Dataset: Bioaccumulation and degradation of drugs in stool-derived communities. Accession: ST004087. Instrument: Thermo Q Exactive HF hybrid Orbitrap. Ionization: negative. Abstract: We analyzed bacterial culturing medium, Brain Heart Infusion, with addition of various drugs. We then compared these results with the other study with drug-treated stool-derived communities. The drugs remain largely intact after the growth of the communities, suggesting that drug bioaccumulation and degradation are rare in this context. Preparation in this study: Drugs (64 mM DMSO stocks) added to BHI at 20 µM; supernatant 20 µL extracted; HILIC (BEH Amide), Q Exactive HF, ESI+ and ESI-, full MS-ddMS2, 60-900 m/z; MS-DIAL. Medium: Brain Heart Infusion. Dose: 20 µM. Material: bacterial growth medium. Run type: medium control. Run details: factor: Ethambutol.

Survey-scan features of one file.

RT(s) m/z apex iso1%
128 264.055 1.3e5 -
128 314.184 1.5e6 13
128 295.112 9.3e5 19
128 526.234 3.8e5 -
128 322.131 3.6e5 24
128 317.136 2.0e5 -
128 302.162 1.9e5 -
128 362.209 1.6e5 -
129 195.113 2.0e5 -
129 678.384 1.4e5 45
129 437.277 1.0e6 25
129 344.146 8.3e5 16
129 302.151 6.1e5 -
129 424.184 5.5e5 -
129 233.174 2.9e5 -
129 477.272 2.7e5 -
129 215.140 2.2e5 -
129 536.262 2.0e5 -
129 222.044 1.5e5 -
130 347.097 1.6e6 16
130 296.100 5.9e5 -
130 153.066 3.6e5 -
130 233.090 2.8e5 -
130 233.093 2.7e5 -
130 333.029 2.4e5 -
130 439.208 2.2e5 -
130 367.163 2.2e5 -
130 113.007 2.1e5 -
130 603.265 2.0e5 32
130 280.083 1.6e5 -
130 183.092 1.6e5 -
130 560.321 1.3e5 -
130 360.195 5.3e5 -
130 428.202 3.5e5 -
130 522.330 2.3e5 -
130 383.194 2.0e5 -
130 579.352 1.9e5 45
130 552.268 1.8e5 -
130 470.214 1.7e5 -
130 399.262 1.4e5 -
130 352.182 4.5e5 -
130 197.066 3.7e5 -
130 396.171 3.4e5 -
130 343.149 2.2e5 -
131 151.061 5.6e5 -
131 228.088 3.6e5 -
131 219.089 2.6e5 -
131 255.065 1.6e5 -
131 265.075 1.4e5 -
131 205.839 1.3e6 -
131 207.836 1.3e6 -
131 486.203 4.5e5 -
131 133.015 3.5e5 -
131 215.868 3.2e5 -
131 258.819 3.0e5 -
131 257.151 2.9e5 -
131 401.204 2.6e5 -
131 262.072 2.3e5 -
131 261.813 2.0e5 -
131 195.861 2.0e5 -
131 221.842 1.6e5 -
131 200.805 1.6e5 -
131 448.149 1.5e5 -
132 376.152 1.4e6 18
132 350.185 1.3e6 -
132 180.066 9.6e5 -
132 227.049 7.3e5 -
132 324.157 5.7e5 25
132 221.024 4.8e5 -
132 426.236 4.6e5 -
132 98.798 4.5e5 -
132 209.833 3.8e5 -
132 98.800 3.7e5 -
132 201.088 3.4e5 -
132 205.073 3.3e5 -
132 315.156 3.3e5 -
132 359.146 3.2e5 -
132 221.903 3.1e5 -
132 239.044 3.1e5 -
132 125.872 3.0e5 -
132 473.254 2.9e5 -
132 397.246 2.7e5 -
132 261.046 2.5e5 -
132 505.194 2.5e5 -
132 301.140 2.4e5 -
132 295.052 2.3e5 -
132 386.194 2.3e5 -
132 197.056 2.0e5 -
132 232.119 2.0e5 -
132 419.171 2.0e5 -
132 271.094 1.6e5 -
132 435.238 1.6e5 -
132 246.044 1.5e5 -
132 396.155 1.4e5 -
132 256.119 1.4e6 11
132 162.875 1.2e6 -
132 302.151 1.1e6 20
132 162.800 1.0e6 -
132 427.220 9.4e5 19
132 266.092 8.5e5 -
132 380.196 8.2e5 -
132 197.012 8.0e5 -
132 592.292 7.5e5 36
132 230.114 7.4e5 -
132 545.283 7.1e5 28
132 92.927 7.0e5 -
132 338.139 6.8e5 -
132 259.049 6.4e5 -
132 338.128 5.8e5 -
132 272.125 5.7e5 -
132 360.134 5.7e5 -
132 300.157 5.6e5 -
132 344.219 5.3e5 -
132 374.116 5.0e5 -
132 234.044 4.6e5 -
132 259.130 4.2e5 -
132 602.331 4.1e5 -
132 230.067 3.9e5 -
132 246.098 3.9e5 -
132 254.016 3.6e5 -
132 292.096 3.5e5 -
132 469.230 3.4e5 -
132 164.873 3.4e5 -
132 164.796 3.2e5 -
132 192.033 3.1e5 -
132 376.113 3.0e5 -
132 214.072 2.8e5 -
132 308.102 2.8e5 -
132 320.125 2.8e5 -
132 268.088 2.7e5 -
132 333.130 2.7e5 -
132 293.091 2.3e5 -
132 475.253 2.3e5 -
132 451.140 2.2e5 -
132 226.108 2.2e5 -
132 256.059 2.2e5 -
132 233.060 2.1e5 -
132 195.760 2.1e5 -
132 185.031 2.0e5 -
132 254.151 2.0e5 -
132 127.869 2.0e5 -
132 301.070 2.0e5 -
132 250.039 1.9e5 -
132 302.066 1.9e5 -
132 256.130 1.8e5 -
132 482.263 1.7e5 -
132 83.529 1.7e5 -
132 241.083 1.7e5 -
132 66.284 1.7e5 -
132 212.033 1.6e5 -
132 162.825 1.5e5 -
132 279.075 1.3e5 -
133 392.106 1.4e6 17
133 153.868 1.3e6 -
133 380.141 1.2e6 -
133 177.040 9.1e5 -
133 463.197 8.3e5 -
133 127.025 7.9e5 -
133 217.030 7.3e5 -
133 132.946 6.7e5 -
133 210.931 6.6e5 -
133 166.017 6.0e5 -
133 227.033 5.4e5 -
133 482.299 5.1e5 -
133 94.924 5.0e5 -
133 116.017 4.9e5 -
133 159.845 4.7e5 -
133 183.016 4.6e5 -
133 407.113 4.4e5 -
133 319.094 3.4e5 -
133 413.204 3.1e5 -
133 289.141 3.1e5 -
133 285.146 3.1e5 -
133 407.207 2.9e5 -
133 285.076 2.9e5 -
133 174.839 2.8e5 -
133 172.842 2.7e5 -
133 348.193 2.3e5 -
133 368.048 2.2e5 -
133 248.104 1.9e5 -
133 718.369 1.9e5 -
133 83.530 1.7e5 -
133 74.535 1.6e5 -
133 454.231 1.6e5 -
133 353.112 1.5e5 -
133 371.230 1.5e5 -
133 241.119 1.5e5 -
133 394.158 1.3e5 -
133 564.260 1.4e6 36
133 182.031 1.2e6 -
133 687.421 9.0e5 41
133 155.865 7.7e5 -
133 429.182 5.7e5 -
133 230.153 5.4e5 -
133 316.151 4.2e5 -
133 465.194 3.3e5 -
133 274.141 3.3e5 -
133 185.165 3.3e5 -
133 264.099 3.2e5 -
133 270.146 2.8e5 -
133 217.083 2.8e5 -
133 219.008 2.5e5 -
133 320.135 2.4e5 -
133 269.037 2.3e5 -
133 115.920 2.3e5 -
133 157.862 2.2e5 -
133 168.832 2.1e5 -
133 384.169 1.9e5 -
133 66.283 1.8e5 -
133 78.958 1.7e5 -
133 154.868 1.6e5 -
133 74.536 1.5e5 -
133 315.075 1.5e5 -
133 336.170 1.5e6 14
133 417.218 7.0e5 -
133 453.195 6.5e5 27
133 290.139 6.3e5 -
133 557.333 6.2e5 -
133 372.144 3.6e5 -
133 261.055 2.9e5 -
133 292.136 2.6e5 -
133 125.946 1.4e5 -
134 70.945 5.9e5 -
134 327.135 5.8e5 -
134 142.972 5.4e5 -
134 332.125 5.0e5 -
134 368.102 5.0e5 -
134 326.116 4.3e5 -
134 193.979 2.5e5 -
134 89.969 2.3e5 -
134 328.113 2.3e5 -
134 135.894 2.1e5 -
134 374.141 1.7e5 -
134 252.942 1.5e5 -
134 82.971 1.2e6 -
134 329.127 1.1e6 21
134 136.891 5.1e5 -
134 140.975 5.0e5 -
134 72.942 4.6e5 -
134 87.972 3.4e5 -
134 195.976 3.3e5 -
134 279.099 2.9e5 -
134 197.973 1.9e5 -
134 370.099 1.8e5 -
134 265.083 1.6e5 -
134 231.044 1.5e5 -
135 227.069 5.9e5 -
135 158.045 5.2e5 -
135 251.059 5.1e5 -
135 172.957 2.0e5 -
135 236.044 1.5e6 7
135 297.105 1.4e6 -
135 328.094 6.6e5 -
135 221.024 6.6e5 -
135 200.067 6.5e5 -
135 370.154 5.7e5 -
135 299.102 5.6e5 -
135 334.177 4.9e5 -
135 170.056 4.6e5 -
135 488.262 4.2e5 -
135 423.181 4.0e5 -
135 215.082 3.6e5 -
135 228.037 3.1e5 -
135 449.181 2.8e5 -
135 247.076 2.3e5 -
135 462.246 2.1e5 -
135 443.288 1.7e5 -
135 364.183 1.7e5 -
135 146.045 1.6e5 -
135 322.097 1.5e5 -
135 216.036 1.4e5 -
136 190.018 1.6e6 -
136 245.114 1.5e6 -
136 405.155 1.4e6 19
136 286.141 1.2e6 13
136 369.178 1.0e6 31
136 252.057 7.2e5 -
136 231.098 6.6e5 -
136 247.049 5.9e5 -
136 527.192 5.6e5 -
136 330.167 4.3e5 -
136 221.033 3.8e5 -
136 322.118 3.7e5 -
136 164.002 3.5e5 -
136 167.001 3.3e5 -
136 257.114 3.3e5 -
136 309.109 3.3e5 -
136 152.002 3.2e5 -
136 112.040 3.2e5 -
136 125.872 3.2e5 -
136 254.067 3.1e5 -
136 212.056 3.1e5 -
136 425.193 2.7e5 -
136 245.078 2.7e5 -
136 196.811 2.5e5 -
136 415.202 2.4e5 -
136 386.157 2.3e5 -
136 247.040 2.3e5 -
136 491.215 2.1e5 -
136 229.083 1.6e5 -
136 199.108 1.4e5 -
136 299.016 1.4e5 -
136 158.082 6.5e5 -
136 215.067 6.4e5 -
136 442.231 4.2e5 -
136 352.128 3.8e5 -
136 183.082 3.2e5 -
136 132.867 3.1e5 -
136 360.178 2.3e5 -
136 134.864 2.1e5 -
136 479.265 1.4e5 -
136 314.209 1.3e6 -
136 68.995 8.5e5 -
136 457.163 5.8e5 -
136 368.142 4.1e5 -
136 466.231 3.8e5 -
136 252.112 3.6e5 -
136 352.945 3.5e5 -
136 105.018 1.6e5 -
136 88.003 1.4e5 -
137 216.135 4.5e5 -
137 95.807 3.2e5 -
137 95.809 2.4e5 -
137 411.177 1.9e5 -
137 406.118 1.5e6 -
137 238.004 1.3e6 -
137 445.129 1.2e6 -
137 184.072 7.4e5 -
137 490.079 7.2e5 -
137 120.927 6.3e5 -
137 360.977 6.2e5 -
137 165.068 5.8e5 -
137 240.001 5.5e5 -
137 407.172 5.1e5 -
137 551.320 5.1e5 28
137 208.114 4.8e5 -
137 210.077 4.6e5 -
137 116.050 4.4e5 -
137 405.927 4.3e5 -
137 257.162 3.3e5 -
137 249.088 3.2e5 -
137 236.104 2.7e5 -
137 196.072 2.6e5 -
137 148.048 2.3e5 -
138 467.191 1.6e6 23
138 417.226 1.1e6 24
138 454.967 7.6e5 -
138 241.038 7.0e5 -
138 451.068 6.0e5 -
138 535.030 4.8e5 -
138 410.170 4.0e5 -
138 321.966 3.5e5 -
138 543.190 3.0e5 -
138 62.008 2.8e5 -
138 551.153 2.6e5 -
138 62.009 2.5e5 -
138 163.482 2.4e5 -
138 325.000 2.3e5 -
138 164.663 2.2e5 -
138 310.002 2.2e5 -
138 72.008 1.8e5 -
138 245.093 1.6e5 -
138 489.889 1.4e5 -
138 499.918 8.5e5 -
138 242.078 5.8e5 -
138 238.131 3.7e5 -
138 288.084 3.5e5 -
138 501.916 2.4e5 -
138 538.929 2.0e5 -
138 384.154 1.9e5 -
138 375.108 1.7e5 -
138 585.877 1.6e5 -
138 144.045 1.5e5 -
138 397.246 7.5e5 21
138 431.230 5.5e5 27
138 583.879 3.7e5 -
138 667.841 2.8e5 -
138 300.135 2.0e5 -
138 211.062 1.9e5 -
138 288.851 1.9e5 -
138 282.156 1.5e5 -
139 151.060 1.5e6 6
139 299.138 1.1e6 -
139 381.972 1.1e6 -
139 291.099 1.1e6 21
139 363.179 1.0e6 -
139 298.010 7.2e5 -
139 247.112 7.1e5 -
139 197.066 6.3e5 -
139 409.184 5.9e5 -
139 425.205 5.5e5 14
139 633.857 3.5e5 -
139 716.690 2.6e5 -
139 345.086 2.2e5 -
139 383.970 2.1e5 -
139 375.060 1.6e5 -
139 279.084 1.6e5 -
139 261.124 1.3e6 14
139 464.805 1.2e6 -
139 548.767 8.3e5 -
